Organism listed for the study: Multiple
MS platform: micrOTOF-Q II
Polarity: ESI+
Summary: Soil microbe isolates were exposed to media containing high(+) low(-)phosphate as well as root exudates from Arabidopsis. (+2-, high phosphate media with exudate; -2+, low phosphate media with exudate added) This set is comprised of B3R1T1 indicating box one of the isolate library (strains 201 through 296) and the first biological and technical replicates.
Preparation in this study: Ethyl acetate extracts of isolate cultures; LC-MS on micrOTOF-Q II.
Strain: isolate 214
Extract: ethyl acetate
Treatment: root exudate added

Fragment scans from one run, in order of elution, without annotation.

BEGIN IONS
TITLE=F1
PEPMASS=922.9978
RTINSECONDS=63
790.990 30
789.988 100
678.963 28
677.976 86
675.979 22
566.944 41
565.960 41
545.949 58
543.966 20
453.954 22
451.940 31
339.943 23
322.925 23
321.929 45
256.971 24
248.912 20
247.937 30
166.024 23
END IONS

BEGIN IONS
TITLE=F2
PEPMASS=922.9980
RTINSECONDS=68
869.670 9
791.000 14
789.984 100
679.963 11
678.970 27
677.982 63
657.967 22
655.972 13
570.009 10
566.960 14
565.961 34
563.969 11
545.955 12
453.955 51
433.941 20
341.946 13
329.985 9
321.925 24
END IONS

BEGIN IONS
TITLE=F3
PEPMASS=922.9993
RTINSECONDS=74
923.009 100
808.006 11
790.988 38
789.994 92
678.984 12
677.975 77
657.972 23
565.964 30
563.965 16
545.957 20
454.936 29
453.953 23
433.953 15
341.937 15
321.925 20
319.933 15
259.949 11
250.903 12
END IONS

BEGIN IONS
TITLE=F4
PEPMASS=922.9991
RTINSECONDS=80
790.990 21
789.992 100
678.976 16
677.973 100
675.966 9
566.959 8
565.957 48
563.972 10
545.957 9
453.949 16
441.990 8
433.943 20
342.928 15
328.968 8
321.933 40
320.931 8
299.936 8
245.934 8
END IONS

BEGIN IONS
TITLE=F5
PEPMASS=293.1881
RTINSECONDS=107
269.904 8
263.082 7
233.900 6
222.945 8
217.067 7
206.141 7
203.113 8
202.105 100
193.139 59
162.081 6
145.047 14
134.933 12
128.102 18
123.110 56
END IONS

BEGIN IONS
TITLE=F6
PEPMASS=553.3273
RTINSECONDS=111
441.257 3
440.247 7
343.199 5
310.214 6
292.204 3
246.137 2
245.133 14
244.130 100
229.153 2
228.105 2
227.102 3
212.141 3
211.141 28
197.127 3
183.149 11
169.133 4
147.072 16
130.039 3
END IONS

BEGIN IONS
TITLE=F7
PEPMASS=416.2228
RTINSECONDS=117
314.154 3
302.147 7
274.153 5
242.139 5
217.126 6
216.124 100
214.066 4
203.111 3
202.110 21
174.079 6
160.066 4
159.064 16
155.078 10
145.044 4
128.084 3
127.083 10
123.111 9
120.074 4
END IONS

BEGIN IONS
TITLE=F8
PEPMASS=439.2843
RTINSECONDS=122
439.287 5
378.867 5
360.136 4
356.711 4
327.215 17
326.209 100
324.227 10
314.865 4
296.229 4
285.186 11
230.156 6
229.155 44
212.150 6
211.142 42
202.107 8
184.150 5
183.147 36
155.152 4
END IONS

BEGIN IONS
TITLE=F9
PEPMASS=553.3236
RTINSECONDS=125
508.202 4
483.245 5
459.280 4
430.196 6
424.201 5
397.383 4
354.144 5
343.101 4
327.213 18
326.210 100
314.120 4
263.140 5
230.163 7
229.159 37
213.130 5
201.129 6
200.139 10
195.117 6
END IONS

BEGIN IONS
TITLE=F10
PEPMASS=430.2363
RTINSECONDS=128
430.241 15
428.222 5
423.193 4
380.677 5
363.871 3
302.758 3
294.917 6
284.184 5
242.143 6
240.941 4
217.127 10
216.124 100
202.100 3
184.139 3
172.074 3
159.065 17
144.064 4
123.114 7
END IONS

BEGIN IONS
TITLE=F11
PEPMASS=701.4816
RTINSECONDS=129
683.484 93
590.268 60
559.114 69
476.226 98
360.127 84
324.233 100
298.212 58
164.083 91
END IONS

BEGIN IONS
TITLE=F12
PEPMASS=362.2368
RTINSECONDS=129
360.242 24
359.736 87
359.235 100
350.730 28
350.230 44
341.740 11
338.162 11
332.721 14
332.223 14
329.882 13
324.210 18
314.086 11
285.691 11
285.193 15
284.869 15
284.690 19
202.111 35
145.043 12
END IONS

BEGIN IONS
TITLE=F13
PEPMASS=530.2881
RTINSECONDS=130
494.283 4
417.050 3
399.199 7
376.226 5
371.219 3
365.835 2
303.151 4
302.156 6
285.156 5
284.140 22
274.158 9
230.161 11
229.156 100
217.144 4
183.145 5
155.081 35
127.081 6
120.077 6
END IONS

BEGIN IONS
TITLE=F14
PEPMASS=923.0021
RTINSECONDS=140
807.987 13
790.991 31
789.990 73
686.022 11
678.973 15
677.978 100
565.965 55
545.972 16
523.956 16
453.948 26
451.961 19
433.946 10
371.956 13
339.942 13
321.934 29
319.931 16
299.942 13
229.916 11
END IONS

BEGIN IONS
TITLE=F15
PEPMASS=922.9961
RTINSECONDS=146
790.996 19
789.998 100
678.966 24
677.978 83
657.969 15
655.983 11
566.956 22
565.964 52
545.961 27
453.963 11
433.943 12
384.165 9
321.939 18
319.930 15
299.931 9
250.914 10
247.927 11
185.940 9
END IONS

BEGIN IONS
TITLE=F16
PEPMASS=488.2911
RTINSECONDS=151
486.258 51
471.303 25
470.294 100
468.250 17
452.285 8
446.878 8
442.262 9
431.280 10
428.858 20
414.279 33
413.273 85
412.287 63
410.850 10
392.842 12
338.258 13
337.260 57
319.244 21
213.153 9
END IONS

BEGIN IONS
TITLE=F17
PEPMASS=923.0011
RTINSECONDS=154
791.003 15
789.989 100
678.977 21
677.983 97
565.968 46
545.950 33
543.954 20
511.285 15
510.273 51
489.291 15
453.950 20
451.951 22
362.927 16
341.930 13
339.950 22
321.929 35
319.939 21
247.929 13
END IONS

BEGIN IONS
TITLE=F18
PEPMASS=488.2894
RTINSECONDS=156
488.296 100
471.280 6
458.149 4
446.866 14
428.849 14
413.266 9
410.844 8
392.832 8
374.824 7
368.895 5
364.933 5
350.879 7
348.893 4
334.863 5
332.867 8
327.847 4
314.864 8
269.998 4
END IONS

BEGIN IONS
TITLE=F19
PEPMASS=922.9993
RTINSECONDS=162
923.009 82
790.989 17
789.989 100
678.984 18
677.974 54
675.973 21
565.965 21
564.966 17
563.967 18
545.948 19
543.956 19
454.927 18
453.945 21
433.939 33
431.953 19
342.920 23
339.946 18
321.928 39
END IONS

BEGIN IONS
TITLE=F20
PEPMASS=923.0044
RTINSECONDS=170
923.015 100
898.862 11
791.000 15
789.991 67
735.000 12
725.663 11
678.977 20
677.981 44
657.971 15
565.963 19
563.981 9
545.956 21
454.931 9
453.963 16
451.958 9
433.945 13
321.936 22
319.934 13
END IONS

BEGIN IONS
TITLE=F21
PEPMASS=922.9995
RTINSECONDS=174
923.013 69
791.007 31
789.994 100
678.985 23
677.981 68
673.043 12
657.986 25
583.973 13
566.954 22
565.968 43
545.959 25
454.937 19
453.966 16
433.953 18
431.942 13
321.936 24
319.944 31
247.944 19
END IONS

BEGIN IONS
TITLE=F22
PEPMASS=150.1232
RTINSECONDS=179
150.124 100
135.102 37
134.093 8
END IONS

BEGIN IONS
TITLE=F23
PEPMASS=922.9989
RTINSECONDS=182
807.998 14
790.989 13
789.986 100
780.209 14
678.982 14
677.974 60
599.198 15
565.963 23
454.919 15
453.949 17
433.941 24
370.973 15
341.939 16
321.925 33
319.939 19
250.917 25
247.929 14
175.993 20
END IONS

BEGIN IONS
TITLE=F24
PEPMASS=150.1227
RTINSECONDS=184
150.126 100
135.100 42
134.933 5
134.096 9
END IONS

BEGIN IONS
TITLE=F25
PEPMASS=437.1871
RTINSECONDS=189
437.191 100
435.177 12
415.840 5
386.893 5
373.149 4
368.892 6
332.868 4
328.367 4
314.859 4
303.125 5
287.125 4
234.084 4
151.074 5
END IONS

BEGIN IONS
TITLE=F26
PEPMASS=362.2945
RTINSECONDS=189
354.168 12
353.169 12
341.323 21
340.324 100
336.900 7
335.157 35
328.956 6
317.147 12
312.758 10
302.884 6
302.197 45
300.289 7
291.854 7
290.886 6
284.266 9
283.264 74
234.201 6
123.113 8
END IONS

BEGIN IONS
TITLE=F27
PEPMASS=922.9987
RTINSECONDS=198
923.009 76
790.984 19
789.986 78
677.977 100
657.961 17
655.962 15
565.971 47
545.963 28
543.945 17
503.919 15
453.950 37
433.943 18
413.944 18
352.001 14
339.938 19
321.935 32
320.937 18
250.913 19
END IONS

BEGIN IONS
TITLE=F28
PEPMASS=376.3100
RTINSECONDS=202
369.359 36
368.354 100
361.180 8
355.229 5
328.321 10
327.882 7
326.778 5
326.280 13
324.232 4
312.710 7
312.298 21
311.297 82
304.208 4
303.368 8
303.220 5
302.198 36
235.016 8
123.111 26
END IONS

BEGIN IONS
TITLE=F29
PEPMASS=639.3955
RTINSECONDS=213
553.303 100
287.151 66
186.093 79
END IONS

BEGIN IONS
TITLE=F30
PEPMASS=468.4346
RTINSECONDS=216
468.441 65
412.379 3
394.371 1
370.360 4
369.357 27
368.354 100
329.326 4
328.323 13
312.302 12
311.297 49
END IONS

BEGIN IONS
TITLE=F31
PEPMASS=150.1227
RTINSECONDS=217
150.124 100
136.103 5
135.100 64
134.093 8
120.079 5
END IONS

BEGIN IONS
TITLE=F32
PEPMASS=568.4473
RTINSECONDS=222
565.370 9
419.181 1
414.826 2
394.367 4
370.359 6
369.353 22
368.352 100
354.332 2
329.199 3
328.319 2
322.865 2
316.196 1
312.295 10
311.295 46
284.184 2
123.111 3
END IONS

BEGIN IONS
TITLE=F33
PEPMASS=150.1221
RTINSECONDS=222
150.125 100
136.102 6
135.101 52
134.093 11
120.081 2
END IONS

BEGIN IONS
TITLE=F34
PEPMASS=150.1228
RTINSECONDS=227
150.125 100
136.104 11
135.100 42
134.092 7
116.923 2
END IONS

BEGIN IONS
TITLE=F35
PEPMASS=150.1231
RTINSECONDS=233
150.125 100
136.106 3
135.099 54
134.970 2
134.092 15
END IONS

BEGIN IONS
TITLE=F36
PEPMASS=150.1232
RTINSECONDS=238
150.125 100
136.107 6
135.100 36
134.093 10
122.088 2
120.071 1
END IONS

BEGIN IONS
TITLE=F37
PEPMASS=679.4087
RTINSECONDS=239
677.413 94
151.126 25
150.123 100
END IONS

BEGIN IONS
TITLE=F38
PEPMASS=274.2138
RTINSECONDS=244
272.156 6
259.192 91
258.184 100
244.171 12
242.156 11
END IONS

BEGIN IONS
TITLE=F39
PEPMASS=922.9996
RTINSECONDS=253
923.004 100
790.999 24
789.990 62
678.971 17
677.978 40
620.724 12
566.965 16
565.964 21
543.982 21
524.608 17
454.937 20
433.940 18
431.960 16
321.929 22
259.947 17
246.083 18
END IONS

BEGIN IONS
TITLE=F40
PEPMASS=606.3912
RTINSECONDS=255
606.393 100
603.504 2
567.330 2
536.250 3
500.765 2
498.792 2
401.050 2
385.865 2
END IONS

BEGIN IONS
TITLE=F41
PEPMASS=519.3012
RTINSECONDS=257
519.305 100
516.781 3
516.325 4
515.388 4
463.238 5
244.144 6
243.134 14
END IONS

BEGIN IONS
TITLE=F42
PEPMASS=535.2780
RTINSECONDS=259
533.411 1
532.482 1
519.314 1
515.289 1
498.276 12
497.279 100
496.291 26
442.226 1
441.213 19
419.238 3
385.154 2
364.169 3
363.175 9
331.216 3
309.118 1
307.110 5
295.204 1
251.040 2
END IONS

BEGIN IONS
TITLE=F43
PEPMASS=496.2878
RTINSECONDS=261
496.295 100
494.769 1
494.275 1
489.362 1
459.216 1
455.265 1
443.222 1
442.218 2
441.218 9
386.171 1
385.148 1
195.089 1
172.116 1
END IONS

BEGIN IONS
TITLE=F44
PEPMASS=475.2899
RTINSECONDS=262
473.353 1
472.370 4
439.132 1
429.718 2
420.242 3
419.236 6
418.246 10
365.175 1
364.173 17
363.172 100
362.188 25
309.112 3
308.115 12
307.110 67
306.122 13
252.052 9
251.047 48
250.062 4
END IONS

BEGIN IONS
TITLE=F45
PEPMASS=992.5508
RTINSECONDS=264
925.644 7
522.340 5
521.258 7
520.264 22
519.262 100
498.283 9
497.282 21
496.299 19
441.211 15
382.167 8
END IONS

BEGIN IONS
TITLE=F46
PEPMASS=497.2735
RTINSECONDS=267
494.265 15
479.429 7
456.126 9
442.215 43
441.216 100
439.335 10
395.159 7
385.163 10
354.106 17
353.092 8
352.111 24
339.234 8
338.246 11
285.028 20
173.118 8
172.113 42
156.132 12
128.140 14
END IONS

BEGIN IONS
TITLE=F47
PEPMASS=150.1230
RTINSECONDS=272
150.125 100
136.103 6
135.101 45
134.093 10
120.078 2
END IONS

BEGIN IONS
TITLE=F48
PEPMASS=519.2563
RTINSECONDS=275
519.262 79
517.345 10
516.783 10
497.275 6
480.283 26
479.269 100
423.222 5
393.238 7
363.171 4
339.832 6
315.222 9
END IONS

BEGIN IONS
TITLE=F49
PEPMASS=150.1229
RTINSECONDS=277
150.126 100
136.104 4
135.102 42
134.094 8
120.078 2
END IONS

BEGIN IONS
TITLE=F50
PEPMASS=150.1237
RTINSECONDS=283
150.125 100
136.103 7
135.101 41
134.167 1
134.092 12
122.090 1
120.076 3
END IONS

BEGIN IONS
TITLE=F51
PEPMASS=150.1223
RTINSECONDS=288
150.124 100
136.102 3
135.100 46
134.094 5
120.077 3
END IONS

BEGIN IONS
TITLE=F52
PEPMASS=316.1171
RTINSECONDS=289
316.121 100
302.094 8
301.087 9
300.231 11
300.095 7
262.061 30
261.058 11
260.058 91
231.044 6
230.047 5
197.084 12
163.108 6
154.012 9
141.019 6
135.111 10
126.006 10
END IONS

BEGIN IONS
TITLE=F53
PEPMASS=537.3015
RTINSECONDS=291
535.293 100
497.291 50
481.282 34
479.192 25
441.207 23
330.082 26
329.092 71
315.166 15
282.274 27
END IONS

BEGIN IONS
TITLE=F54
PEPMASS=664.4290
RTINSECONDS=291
661.521 28
641.552 37
625.542 30
624.552 25
623.394 23
622.506 23
621.512 38
527.205 25
513.268 52
329.244 35
310.908 23
150.123 100
END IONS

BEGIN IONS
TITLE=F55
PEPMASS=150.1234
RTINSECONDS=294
150.124 100
136.103 6
135.101 53
134.092 11
122.089 1
120.080 1
END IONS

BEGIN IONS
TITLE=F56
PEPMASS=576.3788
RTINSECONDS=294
576.385 100
574.533 1
573.823 1
572.876 1
537.389 1
535.298 2
390.864 1
166.089 1
150.127 1
END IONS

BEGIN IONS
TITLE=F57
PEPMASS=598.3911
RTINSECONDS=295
598.398 100
596.606 6
596.295 3
595.489 6
558.238 2
555.438 4
467.193 3
353.100 4
340.873 2
340.350 7
340.066 3
329.253 4
END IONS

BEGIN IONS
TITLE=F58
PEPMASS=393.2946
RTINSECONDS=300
393.296 100
390.351 4
281.169 5
207.093 6
149.022 15
END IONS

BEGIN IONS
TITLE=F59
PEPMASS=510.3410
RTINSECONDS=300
510.348 100
507.312 7
492.365 3
467.349 8
412.312 3
382.832 3
337.086 2
123.111 4
END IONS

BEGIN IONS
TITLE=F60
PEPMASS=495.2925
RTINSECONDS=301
495.298 100
493.470 5
493.347 14
469.305 5
453.322 8
452.302 4
451.300 21
382.837 5
300.915 6
287.179 7
END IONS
